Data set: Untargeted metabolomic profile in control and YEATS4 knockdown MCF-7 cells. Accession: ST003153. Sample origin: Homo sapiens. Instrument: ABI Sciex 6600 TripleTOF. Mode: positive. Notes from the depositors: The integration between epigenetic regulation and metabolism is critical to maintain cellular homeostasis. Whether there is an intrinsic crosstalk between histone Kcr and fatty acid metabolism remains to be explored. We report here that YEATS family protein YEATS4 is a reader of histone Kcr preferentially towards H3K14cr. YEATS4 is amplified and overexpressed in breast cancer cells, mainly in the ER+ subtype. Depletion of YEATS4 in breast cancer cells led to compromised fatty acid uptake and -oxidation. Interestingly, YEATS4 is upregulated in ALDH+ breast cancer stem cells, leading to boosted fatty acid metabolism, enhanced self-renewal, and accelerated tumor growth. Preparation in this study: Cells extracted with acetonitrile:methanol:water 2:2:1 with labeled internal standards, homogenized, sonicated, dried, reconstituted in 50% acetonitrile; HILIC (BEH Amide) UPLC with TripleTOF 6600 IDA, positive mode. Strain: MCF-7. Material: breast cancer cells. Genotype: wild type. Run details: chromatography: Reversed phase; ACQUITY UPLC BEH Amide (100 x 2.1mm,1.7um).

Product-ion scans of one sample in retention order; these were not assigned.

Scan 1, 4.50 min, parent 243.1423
Large: m/z 98.9762, 100.9744
Medium: m/z 54.9885, 56.9705, 82.9836, 86.1015, 99.9855, 102.0122, 102.9726, 103.1252, 110.9537, 112.0563, 124.0389, 134.9661, 135.0869, 142.0478, 149.8279, 156.0444, 157.9815, 166.0956, 170.1115, 171.0660, 180.0649, 182.2212, 194.8689, 196.9520, 207.1169, 226.0810

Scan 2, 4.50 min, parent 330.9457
Large: m/z 98.9790, 170.0528, 230.0839
Medium: m/z 100.9730, 112.9283, 116.0000, 121.0890, 124.0076, 129.1077, 131.0133, 133.9362, 140.8794, 200.0329, 211.0817, 212.2717, 213.0115, 214.9666, 217.9502, 221.0777, 228.9151, 229.9198, 239.0070, 248.0821, 270.9219, 286.9871, 288.9307, 312.9200, 313.0742

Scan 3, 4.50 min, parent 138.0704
Large: m/z 50.9692, 87.0195, 90.9352, 93.0528, 94.0669, 96.0578, 111.9835
Medium: m/z 42.0370, 45.0543, 49.9013, 52.9649, 57.0130, 60.0012, 60.9772, 65.0441, 66.0350, 67.0485, 72.8957, 78.0398, 79.0311, 80.0627, 85.8826, 88.1149, 88.9705, 91.8892, 92.0011, 95.0399, 98.9204

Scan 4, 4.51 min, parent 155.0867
Large: m/z 68.0499, 95.0645, 109.0773, 110.0880, 112.9239, 120.0829, 137.0740, 155.0857
Medium: m/z 43.0066, 44.0515, 48.9754, 50.9983, 52.0180, 53.0632, 54.0350, 54.9771, 56.0367, 56.9674, 58.0716, 60.0600, 65.0395, 82.0530, 84.0483, 86.0194, 92.0644, 96.0757, 119.0732, 138.0349

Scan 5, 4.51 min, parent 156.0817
Large: m/z 82.0542, 93.0487, 110.0718
Medium: m/z 55.9347, 56.0535, 56.9663, 68.0499, 70.9625, 71.9390, 72.0869, 72.9425, 81.0453, 83.0605, 85.0498, 91.0572, 95.0632, 96.0633, 96.9483, 114.9505, 118.0693, 119.0732, 139.0539, 142.9656
Small: m/z 42.9789, 47.0676, 52.0028, 53.0396, 55.0125

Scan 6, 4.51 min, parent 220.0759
Large: m/z 67.0542, 72.0439, 85.0330, 86.0377, 87.0365, 89.0421, 90.0582, 98.0278, 98.9791, 110.0718, 112.0118, 124.0750, 130.0693, 177.1464
Medium: m/z 43.0213, 45.0335, 56.9663, 59.0740, 69.0681, 70.0350, 71.0726, 84.0689, 106.0269, 131.9836, 134.1006, 140.1282, 142.0931, 145.1059

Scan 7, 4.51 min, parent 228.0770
Large: m/z 228.0761
Medium: m/z 70.0691, 82.9964, 98.9819, 126.0395, 138.0448, 154.0723, 164.0607, 165.0631, 182.0696, 183.0703
Small: m/z 56.0588, 56.9652, 60.9728, 62.0674, 62.9296, 89.0275, 103.8902, 123.0377, 126.9958, 139.0489, 155.0384, 162.9537, 166.0721, 171.0404, 184.0414, 186.0372, 208.0464

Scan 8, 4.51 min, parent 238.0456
Large: m/z 56.0493, 56.9674, 57.0692, 59.0546, 61.0134, 69.0365, 71.9545, 74.0606, 74.9340, 87.0483, 89.0262, 98.9777, 109.0494, 110.0600, 118.0693, 122.0358, 125.0694, 126.0600, 154.9125, 156.0375, 174.0791, 191.0156, 196.9344, 205.0451, 228.0888
Medium: m/z 161.0166, 163.0291, 163.1817

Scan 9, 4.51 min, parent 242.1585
Large: m/z 98.9777
Medium: m/z 99.9827, 141.0414
Small: m/z 54.9865, 56.9610, 71.9557, 83.0015, 84.0805, 85.0407, 85.9386, 88.8990, 101.0098, 101.9371, 111.0056, 116.9891, 124.0280, 126.9452, 136.0902, 142.9774, 149.1098, 159.0556, 160.0497, 166.0794, 170.0603, 197.0745, 207.1312

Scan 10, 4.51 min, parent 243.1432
Large: m/z 98.9777, 100.9731
Medium: m/z 54.9865, 56.9642, 68.0499, 83.0028, 84.0548, 86.1029, 97.9931, 99.9771, 100.1149, 102.0123, 102.9812, 122.8834, 142.0479, 150.0156, 150.9794, 153.0048, 154.9387, 155.8550, 156.0269, 157.1454, 157.8597, 161.0844, 167.0679, 175.0427, 226.1086, 239.1701

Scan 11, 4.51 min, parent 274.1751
Large: m/z 71.0513, 85.0343, 86.1003, 98.9791, 113.0658, 168.0922, 214.1002
Medium: m/z 60.0807, 71.9580, 78.9250, 82.0313, 82.9990, 89.8636, 95.0467, 97.0687, 100.0263, 100.9872, 111.0071, 118.9781, 124.0546, 126.0142, 141.1783, 144.1055, 145.0467, 153.0813, 186.1043, 196.0853, 215.1048

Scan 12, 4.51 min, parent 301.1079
Large: m/z 123.0580, 170.0548
Medium: m/z 56.9631, 81.0453, 86.0990, 98.9749, 112.9239, 130.9378, 140.0417, 153.0309, 196.9521, 240.9993
Small: m/z 54.9646, 60.0839, 72.9641, 82.9823, 84.9617, 85.9725, 120.0182, 122.0343, 124.0468, 135.0870, 142.0580, 152.0467, 154.9177, 155.9357, 157.9657, 168.0958

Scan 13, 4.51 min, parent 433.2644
Large: m/z 70.0656, 84.0818, 86.0990, 98.9875, 123.0658, 126.0994, 128.1387, 129.1030, 130.0917, 140.0134, 147.1207, 153.0291, 170.0438, 174.0642, 182.8308, 188.0631, 196.9561, 214.9503, 225.9819, 242.2007, 244.0195, 260.2203, 280.7623, 285.0573, 286.0429, 287.1421, 332.0405, 342.0432

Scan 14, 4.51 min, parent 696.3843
Large: m/z 136.0787, 258.1500, 393.2208, 403.2271, 439.2419, 585.3109, 593.3557, 603.3387, 621.3526, 678.3854
Medium: m/z 137.9276, 209.1669, 238.0131, 289.9303, 396.1300, 421.2251, 426.1979, 430.4415, 433.1047, 433.2422, 471.3566, 490.2489, 508.2887, 531.9894, 558.3103, 564.2034, 575.3271, 612.6116

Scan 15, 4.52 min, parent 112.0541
Large: m/z 43.0314, 68.0151, 94.0396, 95.0289
Medium: m/z 41.9468, 44.9487, 48.0309, 50.9471, 52.0200, 53.0161, 54.9073, 55.9599, 58.9963, 61.9357, 67.0358, 70.0421, 74.0195, 75.8835, 77.9405, 78.0410, 78.9487, 81.0605, 85.9373, 86.0755, 89.8742, 90.0835, 92.8604, 98.0640

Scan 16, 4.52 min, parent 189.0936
Large: m/z 44.0515, 62.9786, 70.0656, 72.0833, 84.0818, 86.0990, 90.0622, 98.9763, 106.9696, 116.0622, 117.0682, 118.0754, 119.0732, 143.0765, 144.0599, 153.1961
Medium: m/z 134.8356, 134.9613, 136.9408, 141.0764, 141.8637, 142.0295, 145.0687, 145.9706, 147.0661, 147.9366, 150.0225, 157.0239

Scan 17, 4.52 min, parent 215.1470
Large: m/z 70.0668
Medium: m/z 98.9763
Small: m/z 154.9387

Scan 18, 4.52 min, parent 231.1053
Large: m/z 70.0656, 84.0470, 98.9777, 130.0532
Medium: m/z 56.0525, 56.9652, 85.0317, 99.9785, 102.0577, 154.9440
Small: m/z 41.0407, 54.9886, 75.8933, 82.9811, 90.0849, 101.0691, 104.0020, 112.9239, 130.9185, 141.0464, 141.8955, 142.0043, 144.0515, 145.0755, 153.0170, 170.0566, 171.0606, 185.2196

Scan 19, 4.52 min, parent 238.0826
Large: m/z 56.9663, 59.0524, 84.0522, 110.0644, 126.0600, 128.0719, 130.0484, 152.9422
Medium: m/z 74.0244, 74.9316, 81.9881, 87.0312, 89.0329, 98.9791, 104.0565, 108.0435, 125.0804, 135.0903, 153.0604, 154.9055, 156.0445, 156.9746, 162.8318, 174.0846, 179.1252, 182.0905, 196.9206, 198.0523

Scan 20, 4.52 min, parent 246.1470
Large: m/z 85.0291, 86.0964, 103.0112, 113.0031, 136.0672
Medium: m/z 44.0543, 56.9652, 58.9973, 60.0828, 67.9815, 72.0618, 81.9995, 83.0015, 83.8899, 98.9861, 105.0725, 111.0160, 112.0519, 114.0708, 115.0289, 126.0237, 132.8617, 134.0469, 137.0411, 141.9977, 143.0328, 144.9232, 173.0977

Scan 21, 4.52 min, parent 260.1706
Large: m/z 98.9777
Small: m/z 71.9521, 83.0617, 84.0445, 86.0977, 101.0748, 158.9971

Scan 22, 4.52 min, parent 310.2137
Large: m/z 98.9763, 310.2139
Medium: m/z 44.0524, 57.0746, 60.0545, 61.9656, 84.0458, 86.1094, 104.0794, 114.0633, 116.9891, 120.0860, 128.1005, 131.0343, 140.0434, 143.1085, 150.0604, 152.0883, 154.0199, 165.0396, 168.0667, 170.0529, 171.0587, 180.0726, 184.0014, 198.0780, 211.0022, 254.1464

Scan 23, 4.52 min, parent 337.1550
Large: m/z 154.0949, 182.0924, 214.9668, 291.1064, 314.1022
Medium: m/z 78.9874, 98.9833, 128.0512, 137.0608, 141.9977, 146.9179, 152.0311, 159.9804, 170.0603, 180.0575, 188.0188, 196.9975, 200.0111, 205.0290, 205.7783, 206.0303, 224.9584, 233.0460, 260.0616, 267.3071, 296.1032, 323.8077, 328.0423

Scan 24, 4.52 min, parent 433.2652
Large: m/z 86.0977, 112.9224, 129.1014, 147.1207, 184.1253, 214.9462, 228.0103, 244.0283, 251.7570, 256.9817, 260.0978, 262.0371, 286.0405, 301.9747, 313.3779, 326.4025, 332.0405, 337.1304, 355.0591, 415.2957, 422.0562
Medium: m/z 275.7479, 277.0727, 278.1217, 279.9975, 280.3315, 287.0373, 287.1682

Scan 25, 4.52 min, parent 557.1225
Large: m/z 414.9778, 557.1188
Medium: m/z 77.0571, 86.0990, 213.1348, 214.0775, 230.2355, 256.9727, 268.0222, 268.8465, 287.0277, 292.7729, 310.3228, 314.0400, 325.1824, 331.0578, 336.0011, 338.9805, 347.2272, 373.9767, 383.9706, 399.1230, 405.4369, 433.1106, 436.9622, 455.2791, 456.0231, 471.9456

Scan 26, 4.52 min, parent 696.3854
Large: m/z 490.2707, 496.0100, 603.3491, 621.3421, 696.3881
Medium: m/z 61.0365, 65.0883, 73.9820, 88.9467, 96.8805, 198.0938, 205.1075, 245.0018, 249.7341, 274.8292, 280.1362, 283.0984, 288.8879, 305.8063, 375.2170, 405.1540, 420.4813, 421.2309, 422.2699, 480.2773, 497.1530, 508.2317, 526.2707

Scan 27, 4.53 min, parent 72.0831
Large: m/z 42.0369, 72.0844
Medium: m/z 44.0402, 46.9105, 53.7873, 54.0442, 54.3308, 55.9609, 57.0564, 57.5628, 57.9751, 58.2108, 58.7277, 59.3702, 60.0065, 60.5532, 61.9688, 62.3932, 62.7468, 66.6588, 67.8633, 68.1379, 68.4957, 68.6365, 69.5230

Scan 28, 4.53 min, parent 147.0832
Large: m/z 84.0817
Medium: m/z 64.9296, 67.0541, 87.0678, 119.0868
Small: m/z 40.9569, 42.0360, 43.0056, 45.0353, 51.9045, 53.9771, 54.9864, 56.0534, 56.9164, 62.0308, 63.0109, 65.0587, 67.9490, 71.9782, 72.0808, 87.9104, 91.0517, 95.0630, 102.9368, 103.0623, 104.9038, 130.0498, 133.9621

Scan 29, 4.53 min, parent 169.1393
Large: m/z 96.0466, 134.0679
Medium: m/z 57.0723, 77.0397, 78.0347, 83.9799, 124.0795, 150.0532, 152.0759
Small: m/z 53.0221, 57.8896, 73.9662, 79.0585, 80.0538, 81.0502, 91.0530, 95.0616, 98.0513, 104.0606, 106.0730, 109.0756, 110.0967, 110.9773, 123.0718, 126.1308, 135.0705, 137.0524, 157.9725

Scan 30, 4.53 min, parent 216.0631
Large: m/z 70.0667, 71.0690
Medium: m/z 56.9662, 98.9775, 100.0753
Small: m/z 56.0576, 60.8981, 85.0004, 95.0644, 96.0494, 97.0312, 103.0053, 112.0116, 112.9282, 114.9488, 124.0497, 130.9360, 134.0597, 145.0769, 151.1277, 153.0967, 154.0755, 155.9354, 156.9743, 170.0948, 181.9726, 190.8852, 213.0277

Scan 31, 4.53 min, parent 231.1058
Large: m/z 84.0456, 130.0530
Medium: m/z 85.0328, 98.9761, 102.0547
Small: m/z 55.9882, 56.9715, 71.0701, 72.0808, 77.0385, 86.1001, 99.9854, 108.0127, 111.9729, 124.0450, 131.0679, 147.0778, 150.8617, 153.0271, 154.9297, 170.0508, 170.1663, 178.0001, 185.1734, 196.9577, 213.1118, 213.9970, 223.1762

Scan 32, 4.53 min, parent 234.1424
Large: m/z 45.0353, 55.0541, 83.0526, 84.0443, 98.9789, 101.0619, 102.9711, 111.0469, 123.0562, 155.0872, 173.0826, 217.1188
Medium: m/z 57.0362, 60.0827, 69.0691, 88.0871, 89.0672, 100.0318, 102.0547, 121.0116, 127.0780, 128.0160, 129.0437, 132.1045, 137.0655, 151.8698, 152.1019, 154.9192

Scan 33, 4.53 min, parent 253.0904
Large: m/z 56.9652, 63.9750, 65.0939, 70.0655, 71.9520, 73.0301, 86.9839, 96.0012, 98.1014, 104.0463, 106.0267, 108.9231, 124.0529, 125.0174, 140.0365, 141.0511, 158.9951, 162.0845, 162.9571, 164.9401, 170.0600, 171.0585, 204.8556, 218.0870, 222.0041, 226.0914, 231.9549, 246.8770

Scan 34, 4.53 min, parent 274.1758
Large: m/z 71.0500, 86.0975, 98.9789, 214.1060
Medium: m/z 77.0274, 83.0001, 85.0302, 97.0658, 101.9511, 111.0113, 112.9954, 123.0593, 124.0529, 126.9830, 131.0711, 136.0375, 145.0566, 149.9809, 153.0862, 156.0425, 168.0846, 170.0490, 171.0291, 172.9495, 173.0863, 179.0554, 184.8981, 196.0811

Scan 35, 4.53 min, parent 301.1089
Large: m/z 98.9761, 123.0624, 130.9344, 170.0545
Medium: m/z 56.9662, 70.0702, 72.9412, 83.9696, 85.0276, 108.0097, 124.0482, 138.0347, 140.0465, 142.0544, 152.0464, 153.0289, 154.9402, 156.0267, 168.1065, 174.0306, 188.0686, 196.9558, 197.9096, 198.0381, 200.0367, 215.9628, 240.9967, 283.0932

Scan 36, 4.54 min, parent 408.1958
Large: m/z 41.9823, 66.0532, 70.0596, 118.0890, 120.0673, 123.0687, 126.9497, 127.8491, 130.9231, 140.0664, 140.8793, 145.0702, 147.1273, 170.0545, 171.0438, 172.9403, 180.1044, 189.1243, 208.0968, 214.9705, 215.1272, 215.9649, 225.1288, 253.1254, 260.0000, 260.9821, 286.0329, 288.7704

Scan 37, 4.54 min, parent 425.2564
Large: m/z 213.1303
Medium: m/z 70.0678, 72.0796, 86.0949, 120.0842, 141.9690, 197.1432, 241.0076, 252.1091, 253.1343, 278.2994, 278.9656, 279.9523, 281.0327, 281.1552, 284.0706, 284.2673, 285.1921, 286.9797, 294.0363, 310.2183, 311.8988, 313.1709, 314.8669, 320.0174, 320.9785, 384.1518, 422.1768

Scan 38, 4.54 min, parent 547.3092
Large: m/z 283.1831, 311.1819, 354.2222, 547.3096
Medium: m/z 56.0292, 70.0678, 116.9266, 127.0907, 128.0908, 155.0889, 157.1011, 172.1170, 178.9952, 185.0931, 212.1139, 222.1340, 254.1505, 265.1718, 314.2064, 336.2092, 347.0172, 362.0306, 375.0232, 382.2453, 384.1573, 465.1611, 500.8378, 512.2752

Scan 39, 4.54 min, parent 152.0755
Large: m/z 63.0086
Medium: m/z 56.0534, 74.0629, 104.9801, 107.0784
Small: m/z 40.9111, 42.9217, 43.9741, 44.9109, 46.0330, 47.0174, 48.9989, 49.9221, 51.0544, 54.0576, 55.8999, 59.0361, 61.0144, 62.0120, 79.0535, 86.0023, 87.0324, 89.0287, 99.8730, 106.0701, 109.0566, 134.0744, 135.0362

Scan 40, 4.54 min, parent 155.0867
Large: m/z 95.0630
Medium: m/z 137.0754
Small: m/z 46.9770, 54.0339, 56.9652, 68.0509, 92.0562, 96.0701, 109.0815, 120.0781

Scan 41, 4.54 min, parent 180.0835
Large: m/z 56.9641, 95.0644
Medium: m/z 45.0363, 96.0577, 97.9929, 103.0581, 109.0756, 117.9638, 119.0792, 120.0473, 124.1123, 124.8446, 124.9860, 125.9872, 127.0194, 127.9095, 128.8889, 132.0996, 134.1102, 135.0705, 137.0771, 139.1697, 140.8209, 144.0766, 144.8265, 146.0281, 163.0665, 168.1375

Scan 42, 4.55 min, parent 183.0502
Large: m/z 73.0397, 100.9729, 108.9964, 126.0235
Medium: m/z 44.0514, 54.9874, 56.9842, 58.9994, 73.9493, 82.0185, 83.0027, 84.0005, 98.9859, 99.9826, 102.0845, 108.0185, 110.0745, 136.0096
Small: m/z 40.9893, 56.0419, 58.0329, 64.9749, 68.0811, 70.0655, 71.9567, 92.0602, 98.0625, 112.0175

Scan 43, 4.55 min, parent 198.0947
Large: m/z 96.0590, 98.9775
Medium: m/z 54.9864, 138.0694
Small: m/z 71.9532, 110.0716

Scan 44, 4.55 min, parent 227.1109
Large: m/z 84.9978, 98.9775
Medium: m/z 70.0667, 84.0443, 96.0604, 103.0096, 112.9999, 126.0219, 136.0080, 138.0727, 183.0472
Small: m/z 41.0388, 45.0467, 71.9555, 97.0533, 108.0156, 110.0745, 110.9788, 116.0756, 121.0611, 124.0325, 138.9609, 141.0044, 151.0568, 153.0376, 156.1338, 176.1878, 181.0751

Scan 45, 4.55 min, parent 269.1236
Large: m/z 60.0468, 98.9803, 123.0453, 128.9878, 136.0850, 165.0592, 182.0826, 190.1267
Medium: m/z 56.9662, 58.0490, 59.0437, 72.9628, 95.9117, 97.1073, 108.1018, 110.0598, 116.0696, 122.0092, 137.0409, 140.0432, 142.0577, 147.0472, 149.8467, 151.0327, 152.0170, 156.0811, 160.0726, 170.0637

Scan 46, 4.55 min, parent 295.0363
Large: m/z 45.0457
Small: m/z 44.0505, 56.9641, 94.0013, 98.9734, 108.0536, 120.0812, 124.8901, 136.0621, 145.8651, 151.1639, 152.0239, 163.9723, 165.0303, 181.9840, 185.9967, 190.0047, 191.0269, 195.9866, 198.9667, 200.0903, 200.8365, 213.0175, 214.9602, 225.1414, 250.9011, 262.0389, 272.9843

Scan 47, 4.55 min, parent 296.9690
Large: m/z 154.9385, 196.9558, 214.9623
Medium: m/z 45.0335, 55.0813, 69.9561, 78.0669, 98.9761, 112.9282, 113.9145, 115.9772, 120.0796, 125.0504, 138.9973, 156.9497, 166.9678, 172.9532, 192.0559, 196.1047, 199.0361, 214.1944, 216.8621, 220.8038, 224.1346, 232.9641, 236.9515, 260.3128, 281.0657

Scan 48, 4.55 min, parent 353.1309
Large: m/z 188.0107, 198.9826, 312.0651
Medium: m/z 42.0351, 50.0472, 52.0291, 52.9066, 59.0620, 67.9721, 99.9952, 102.0405, 102.9982, 109.9669, 114.0391, 117.0771, 128.0558, 132.0851, 136.0801, 138.0628, 140.0731, 141.9723, 144.0732, 147.0182, 160.0459, 170.0527, 177.1105, 204.0398, 252.0510

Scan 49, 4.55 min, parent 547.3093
Large: m/z 283.1878, 311.1869, 354.2222, 382.2233, 547.3161
Medium: m/z 61.0199, 101.9397, 152.8238, 155.0627, 172.1207, 174.2104, 184.0926, 188.0088, 195.9512, 212.1118, 226.1632, 237.1246, 265.1695, 279.3460, 285.1731, 293.1934, 302.1843, 305.8771, 312.0751, 316.8225, 338.9204, 340.9052, 345.9839

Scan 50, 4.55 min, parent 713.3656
Large: m/z 429.2170, 530.2590, 677.3525
Medium: m/z 191.8242, 311.1919, 328.1741, 332.1757, 346.1590, 350.1843, 411.2068, 447.2238, 512.2720, 547.2997, 695.3675
Small: m/z 147.1187, 175.1094, 203.1114, 213.9785, 227.1026, 267.1550, 268.1322, 274.8240, 310.1589, 320.2211, 337.1969, 343.2705, 357.1855, 368.2069

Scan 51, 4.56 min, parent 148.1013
Large: m/z 74.0085
Medium: m/z 58.0672
Small: m/z 40.0117, 43.9899, 45.0381, 47.0010, 51.0012, 54.9895, 57.0160, 57.8949, 60.0805, 62.9305, 64.9284, 65.9219, 67.0633, 77.8882, 78.9510, 79.9444, 82.0184, 84.0443, 85.0302, 87.0940, 88.0224, 92.0602, 102.0050, 102.9867, 104.0734, 120.0133
